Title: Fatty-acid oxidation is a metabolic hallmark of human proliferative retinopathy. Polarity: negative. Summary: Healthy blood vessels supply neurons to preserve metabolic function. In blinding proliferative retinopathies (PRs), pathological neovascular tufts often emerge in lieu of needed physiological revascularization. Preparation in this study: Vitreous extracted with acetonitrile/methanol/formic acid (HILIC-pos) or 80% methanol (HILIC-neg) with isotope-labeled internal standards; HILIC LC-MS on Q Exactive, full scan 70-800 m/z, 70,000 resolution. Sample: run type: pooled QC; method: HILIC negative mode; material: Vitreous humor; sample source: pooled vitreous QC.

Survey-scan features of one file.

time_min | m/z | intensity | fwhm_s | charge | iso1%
15.72 | 96.977 | 3.0e5 | 5 | - | -
15.72 | 172.965 | 1.4e5 | 3 | - | -
15.72 | 109.000 | 1.4e5 | 4 | - | -
15.74 | 78.967 | 2.2e5 | 2 | - | -
15.74 | 141.001 | 1.8e5 | 4 | - | -
15.75 | 77.970 | 2.8e5 | 28 | - | -
15.76 | 172.950 | 1.4e5 | 4 | - | -
15.76 | 212.065 | 8.5e5 | 28 | - | -
15.77 | 89.024 | 1.2e6 | 1 | - | -
15.77 | 78.967 | 2.0e5 | 2 | - | -
15.77 | 119.017 | 9.5e5 | 6 | 1 | 3
15.78 | 89.024 | 1.2e6 | 3 | - | -
15.78 | 109.996 | 8.7e5 | 4 | - | -
15.79 | 96.977 | 2.6e5 | 1 | - | -
15.80 | 110.993 | 5.4e5 | 2 | - | -
15.80 | 141.001 | 1.6e5 | 2 | - | -
15.80 | 172.965 | 1.4e5 | 5 | - | -
15.81 | 212.061 | 3.3e5 | 4 | - | -
15.81 | 141.001 | 1.5e5 | 2 | - | -
15.82 | 110.000 | 2.5e5 | 11 | - | -
15.83 | 110.993 | 5.7e5 | 2 | - | -
15.84 | 233.155 | 1.4e5 | 2 | - | -
15.84 | 109.996 | 8.6e5 | 2 | - | -
15.85 | 119.017 | 1.0e6 | 5 | 1 | 3
15.85 | 175.035 | 2.7e5 | 15 | - | -
15.85 | 172.950 | 1.4e5 | 4 | - | -
15.85 | 78.967 | 2.2e5 | 3 | - | -
15.87 | 109.996 | 8.7e5 | 2 | - | -
15.88 | 212.092 | 1.8e5 | 4 | - | -
15.88 | 214.079 | 3.8e5 | 32 | - | -
15.88 | 172.965 | 1.6e5 | 6 | - | -
15.88 | 96.977 | 3.1e5 | 9 | - | -
15.90 | 127.051 | 1.4e5 | 2 | - | -
15.92 | 110.993 | 6.2e5 | 2 | - | -
15.92 | 172.966 | 1.4e5 | 4 | - | -
15.92 | 89.024 | 1.3e6 | 2 | - | -
15.92 | 109.996 | 9.0e5 | 1 | - | -
15.92 | 172.950 | 1.4e5 | 4 | - | -
15.94 | 89.024 | 1.2e6 | 2 | - | -
15.94 | 141.001 | 1.8e5 | 3 | - | -
15.95 | 109.996 | 9.0e5 | 2 | - | -
15.98 | 110.993 | 6.1e5 | 3 | - | -
